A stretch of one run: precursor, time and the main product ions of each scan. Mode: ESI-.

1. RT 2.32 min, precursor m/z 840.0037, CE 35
760.7244	76
721.1506	87
513.7886	81
494.6759	69
344.1738	69
283.2042	77
142.9730	74
140.9755	94
81.9245	73
72.0352	70
71.9095	84
70.9985	77
70.9456	100

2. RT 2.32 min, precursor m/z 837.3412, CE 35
508.8875	49
481.3214	60
445.3192	84
409.9885	51
356.9815	47
197.9724	70
195.9756	61
193.9789	59
142.9722	90
140.9754	100
112.1491	53
87.9720	78
72.9426	66
70.9456	60

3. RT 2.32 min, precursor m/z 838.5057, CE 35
796.6107	33
541.4162	33
475.7215	31
463.9876	38
411.9822	33
409.9836	40
320.8882	30
291.8306	31
195.9759	37
157.9881	32
142.9723	100
89.9693	61
87.9720	50
70.9456	42

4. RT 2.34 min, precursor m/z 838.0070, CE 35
785.5270	78
748.5670	83
684.8906	90
617.2303	100
612.2643	92
409.9866	93
374.9970	79
178.8478	78
159.9274	82
155.1560	79
79.9959	79
62.9370	74
51.9326	69

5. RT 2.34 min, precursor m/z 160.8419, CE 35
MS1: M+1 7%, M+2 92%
160.8418	100
99.0082	14
95.9811	10
87.0082	22
80.8946	10
76.9147	9
71.8760	10
71.0135	17
65.9648	9
59.0134	13

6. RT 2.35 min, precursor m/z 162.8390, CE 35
162.8383	100
153.8430	10
125.9855	8
119.0501	9
70.9286	8
69.0229	10
54.0322	9
51.0455	9

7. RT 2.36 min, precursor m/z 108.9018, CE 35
108.9017	100
90.8842	18
67.1795	18
52.1258	15

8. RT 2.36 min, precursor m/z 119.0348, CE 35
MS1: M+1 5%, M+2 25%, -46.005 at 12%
59.0135	100

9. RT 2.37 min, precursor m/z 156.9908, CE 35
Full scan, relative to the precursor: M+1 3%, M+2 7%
59.0135	100

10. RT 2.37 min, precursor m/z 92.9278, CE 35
92.9275	100
84.0952	40
76.9954	37
65.9220	35
65.0141	67
61.0601	39
59.0134	78
51.0704	38

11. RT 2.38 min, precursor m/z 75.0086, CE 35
75.0083	100
66.9241	36

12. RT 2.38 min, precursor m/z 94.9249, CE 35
94.9243	95
85.5901	84
79.5812	95
61.2849	100
60.4466	88
55.5866	94
55.0762	89
54.8112	87
52.6121	88

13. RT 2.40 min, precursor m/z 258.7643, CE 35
255.0091	4
199.1694	5
135.0305	10
122.0243	8
110.8986	77
108.9016	100
92.0249	4
73.0490	4

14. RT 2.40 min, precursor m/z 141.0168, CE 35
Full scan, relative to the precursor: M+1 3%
59.0135	100

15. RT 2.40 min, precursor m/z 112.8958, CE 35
75.8808	7
75.8655	7
68.9954	100
57.2157	6
57.0644	6
56.4507	7
55.6582	8
55.6452	6

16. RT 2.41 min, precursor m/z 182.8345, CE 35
147.0155	9
145.0500	22
133.0473	9
108.9016	100
79.0733	10
78.0989	8
76.8892	9
61.9879	11
51.0301	9

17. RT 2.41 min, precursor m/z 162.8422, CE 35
162.8386	100
144.0449	7
95.0005	7
59.0135	8

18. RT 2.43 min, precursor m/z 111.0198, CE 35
111.0196	48
80.9649	100

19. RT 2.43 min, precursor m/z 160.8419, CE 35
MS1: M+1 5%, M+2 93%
160.8416	100
116.0373	7
87.0082	12
59.0134	15

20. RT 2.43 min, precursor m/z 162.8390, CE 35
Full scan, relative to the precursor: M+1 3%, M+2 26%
162.8386	100
155.0078	7
93.8960	7
68.9407	7
64.0901	7

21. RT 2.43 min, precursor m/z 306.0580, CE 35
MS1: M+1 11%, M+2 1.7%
94.9248	4
61.9881	100

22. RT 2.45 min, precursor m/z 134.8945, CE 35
134.8942	20
133.0150	3
99.9254	8
92.0251	100
66.0094	8
65.0142	27

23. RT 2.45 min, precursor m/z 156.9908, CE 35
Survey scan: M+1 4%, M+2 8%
59.0135	100

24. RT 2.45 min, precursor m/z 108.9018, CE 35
106.2159	90
96.5936	84
82.9414	71
60.2989	75
59.7783	71
56.1355	100
51.5174	77

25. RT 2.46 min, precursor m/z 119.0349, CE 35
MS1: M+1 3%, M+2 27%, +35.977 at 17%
59.0135	100

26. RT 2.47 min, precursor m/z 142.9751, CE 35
59.0135	100

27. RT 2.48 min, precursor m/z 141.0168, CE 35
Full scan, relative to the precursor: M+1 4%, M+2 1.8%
59.0135	100

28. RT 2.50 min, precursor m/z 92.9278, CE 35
75.0431	43
68.9578	54
65.0141	100

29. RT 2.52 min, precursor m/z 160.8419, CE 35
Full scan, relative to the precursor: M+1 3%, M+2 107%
160.8418	100
128.1375	10
103.0335	9
59.0135	22

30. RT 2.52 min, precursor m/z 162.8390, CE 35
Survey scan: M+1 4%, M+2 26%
162.8387	100
133.2054	10
130.4794	9
125.6256	9
116.4234	8
96.9954	9
72.2108	8
68.5741	8

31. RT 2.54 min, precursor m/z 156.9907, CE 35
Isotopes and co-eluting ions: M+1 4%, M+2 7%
59.0135	100

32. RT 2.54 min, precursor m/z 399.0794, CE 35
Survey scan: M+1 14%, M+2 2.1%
155.0095	48
111.0197	100

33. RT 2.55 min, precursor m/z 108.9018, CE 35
102.7959	100
97.9851	73
96.4268	85
93.1359	86

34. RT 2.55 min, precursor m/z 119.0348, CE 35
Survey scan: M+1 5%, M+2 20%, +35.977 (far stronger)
59.0135	100

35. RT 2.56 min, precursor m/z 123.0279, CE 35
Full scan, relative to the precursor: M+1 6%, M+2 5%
118.8302	96
110.3388	84
109.6331	100
103.8054	78
99.6585	75
94.0239	90
93.1404	90
92.9870	85
77.0212	82
68.1745	76
63.5378	82
59.7725	81
56.5239	76
55.4135	91

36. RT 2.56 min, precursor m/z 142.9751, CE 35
59.0135	100

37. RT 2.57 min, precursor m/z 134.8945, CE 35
134.8942	11
133.0151	2
99.9254	4
92.0251	100
66.0094	10
65.0142	26

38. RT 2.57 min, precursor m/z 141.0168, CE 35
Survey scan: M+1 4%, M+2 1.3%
59.0135	100

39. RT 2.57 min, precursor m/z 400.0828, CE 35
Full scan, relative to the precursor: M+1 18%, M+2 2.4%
156.0127	16
155.0094	44
112.0229	26
112.0167	4
111.0196	100

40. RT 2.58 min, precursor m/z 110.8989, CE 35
91.2602	100
78.8014	75
69.2641	81
57.9212	97
56.4270	84
55.3878	93

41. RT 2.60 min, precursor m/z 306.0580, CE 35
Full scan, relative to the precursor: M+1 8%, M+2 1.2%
94.9245	2
61.9880	100

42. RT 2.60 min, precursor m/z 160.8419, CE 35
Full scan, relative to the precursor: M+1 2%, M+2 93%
160.8416	100
122.1372	12
113.0500	12
59.0134	27

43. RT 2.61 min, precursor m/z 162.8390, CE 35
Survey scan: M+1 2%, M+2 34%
162.8386	44
92.3446	5
89.0241	100
86.2145	5
72.4335	5
68.9955	5
60.4574	5
53.8667	5

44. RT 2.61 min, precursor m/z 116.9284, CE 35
116.9280	73
99.9255	100
73.0292	77
71.0857	12
59.0134	37

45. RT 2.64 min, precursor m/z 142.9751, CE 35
59.0135	100

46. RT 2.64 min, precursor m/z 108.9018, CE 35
100.4566	93
87.5575	88
85.3743	90
73.2319	81
68.6084	93
65.8680	78
64.7171	98
55.3300	100

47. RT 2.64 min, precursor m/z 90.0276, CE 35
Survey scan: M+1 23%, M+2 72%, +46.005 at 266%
90.0272	100
75.9020	28
75.8995	31
74.0048	30

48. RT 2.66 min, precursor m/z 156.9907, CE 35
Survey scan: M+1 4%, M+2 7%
59.0135	100

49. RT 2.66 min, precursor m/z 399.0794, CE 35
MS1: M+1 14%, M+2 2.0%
155.0094	49
111.0196	100

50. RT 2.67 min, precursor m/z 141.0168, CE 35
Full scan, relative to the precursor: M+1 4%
59.0135	100

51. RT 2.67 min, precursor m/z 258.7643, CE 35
250.2847	10
203.9262	9
202.9005	10
199.1696	15
199.0565	9
110.8987	89
108.9016	100
92.8568	9
59.0134	10

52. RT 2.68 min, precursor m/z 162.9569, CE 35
150.0144	16
150.0068	23
149.9900	16
149.9809	20
145.1030	17
105.8495	14
93.1315	18
89.0241	100
62.9463	16

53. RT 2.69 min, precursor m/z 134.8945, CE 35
134.8942	15
133.0152	2
99.9255	4
92.0251	100
66.0094	10
65.0142	27

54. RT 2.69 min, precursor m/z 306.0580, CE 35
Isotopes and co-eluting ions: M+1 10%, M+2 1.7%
61.9880	100

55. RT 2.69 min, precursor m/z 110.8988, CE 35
90.1660	73
84.9729	86
76.5257	100
65.3205	83
62.4532	83

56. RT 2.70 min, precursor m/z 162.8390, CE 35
162.8388	100
119.0357	25
89.0240	99
87.9780	13
59.0134	15

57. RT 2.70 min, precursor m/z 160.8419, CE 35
160.8416	100
89.1012	13
73.0812	13
59.0134	20
54.0735	13
53.9551	13

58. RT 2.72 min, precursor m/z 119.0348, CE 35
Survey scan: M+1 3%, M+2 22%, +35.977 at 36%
59.0135	100

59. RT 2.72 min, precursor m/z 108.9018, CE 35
76.4664	95
53.1640	100

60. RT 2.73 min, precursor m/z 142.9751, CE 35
59.0135	100

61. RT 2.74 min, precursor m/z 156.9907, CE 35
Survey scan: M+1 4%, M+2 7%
59.0135	100

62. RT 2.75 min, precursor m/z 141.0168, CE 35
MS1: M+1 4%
59.0135	100

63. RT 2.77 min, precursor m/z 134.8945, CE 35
134.8942	19
133.0149	2
99.9254	8
92.0251	100
66.0094	9
65.0142	24

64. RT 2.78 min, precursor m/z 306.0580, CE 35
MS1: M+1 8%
61.9880	100

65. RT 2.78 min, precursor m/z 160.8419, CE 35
160.8416	100
141.1366	15
141.0615	15
116.9278	22
93.1122	16
87.0082	15
84.9263	13
68.9454	15

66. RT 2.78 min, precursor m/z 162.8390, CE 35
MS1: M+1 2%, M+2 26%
162.8385	100
157.9729	13
89.0239	29
61.9879	17

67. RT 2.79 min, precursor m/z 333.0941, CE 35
305.9097	7
110.8987	51
108.9016	100
89.0240	63
75.9371	7
65.9911	8
52.0455	6

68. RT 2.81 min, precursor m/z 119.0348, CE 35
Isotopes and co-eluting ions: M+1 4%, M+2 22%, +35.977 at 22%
59.0135	100

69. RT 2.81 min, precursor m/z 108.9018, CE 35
102.2986	77
88.2895	85
83.7370	100
80.0125	72
51.8745	77

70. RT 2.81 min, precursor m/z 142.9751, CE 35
59.0135	100

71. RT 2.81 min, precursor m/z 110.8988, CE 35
103.2618	100
86.3300	98
69.7984	92
69.2419	99
60.5590	96

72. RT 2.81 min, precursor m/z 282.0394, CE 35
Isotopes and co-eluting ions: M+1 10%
244.0651	99
177.0031	68
150.0418	80
135.0310	100
108.9013	71
83.0134	90
82.0923	58
69.0557	59
63.0210	60
56.9698	62

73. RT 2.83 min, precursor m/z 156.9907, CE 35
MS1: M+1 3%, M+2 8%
59.0135	100

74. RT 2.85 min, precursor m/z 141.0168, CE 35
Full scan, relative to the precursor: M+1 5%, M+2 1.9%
59.0135	100

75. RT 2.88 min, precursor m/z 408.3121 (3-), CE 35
354.2062	13
348.4225	16
274.0930	40
258.7645	14
251.0771	13
133.0503	18
133.0136	15
112.8954	19
110.8988	65
108.9015	67
94.9247	100
92.9275	15
62.9893	13
59.0135	57

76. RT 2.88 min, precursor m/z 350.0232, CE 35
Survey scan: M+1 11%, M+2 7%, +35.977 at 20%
276.0988	5
275.0968	5
274.0927	100
234.0161	5
202.7605	5
92.9277	6
89.0241	57

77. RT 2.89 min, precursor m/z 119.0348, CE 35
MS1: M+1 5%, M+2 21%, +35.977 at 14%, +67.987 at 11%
59.0135	100

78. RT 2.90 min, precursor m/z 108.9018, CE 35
108.9010	100
92.9616	82
92.0186	93
89.7902	83
87.7354	71
80.5238	71
73.6565	80
67.1349	69
62.7515	83
52.5423	65

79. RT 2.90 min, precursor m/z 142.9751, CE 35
59.0135	100

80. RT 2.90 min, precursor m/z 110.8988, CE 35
93.1191	100
83.9066	87
55.9110	87

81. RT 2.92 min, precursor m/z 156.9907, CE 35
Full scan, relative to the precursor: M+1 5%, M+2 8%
59.0135	100

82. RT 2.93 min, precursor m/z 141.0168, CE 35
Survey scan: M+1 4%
59.0135	100

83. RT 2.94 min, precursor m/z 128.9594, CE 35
112.9469	97
111.7733	92
83.4349	95
82.6247	100
79.6587	86
75.6263	93
58.3823	83

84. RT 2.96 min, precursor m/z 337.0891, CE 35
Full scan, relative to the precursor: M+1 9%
274.0937	17
167.8522	9
144.0438	9
112.8959	16
110.8985	37
108.9013	25
95.1140	10
61.9880	100
58.0399	9

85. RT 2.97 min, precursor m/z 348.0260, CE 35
318.2650	87
242.2485	91
159.1942	75
150.0098	92
150.0027	90
149.9876	92
149.9808	100
149.9655	96
99.0086	71
86.1108	71
75.9219	70
73.0456	66

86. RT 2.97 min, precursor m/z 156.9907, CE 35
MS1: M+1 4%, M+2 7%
59.0135	100

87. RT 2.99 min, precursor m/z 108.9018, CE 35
72.5070	95
70.6039	86
68.7874	85
62.8258	100
62.7531	86
50.6910	92

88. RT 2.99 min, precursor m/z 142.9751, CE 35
59.0135	100

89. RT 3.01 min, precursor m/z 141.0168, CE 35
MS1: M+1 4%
59.0135	100

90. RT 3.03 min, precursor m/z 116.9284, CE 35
116.9281	89
99.9255	100
73.0291	29
62.9778	11
59.0133	39

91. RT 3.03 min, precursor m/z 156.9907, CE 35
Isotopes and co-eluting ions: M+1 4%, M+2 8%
59.0135	100

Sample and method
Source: Vibrio cholerae
Acquired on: Thermo Fusion Orbitrap
Run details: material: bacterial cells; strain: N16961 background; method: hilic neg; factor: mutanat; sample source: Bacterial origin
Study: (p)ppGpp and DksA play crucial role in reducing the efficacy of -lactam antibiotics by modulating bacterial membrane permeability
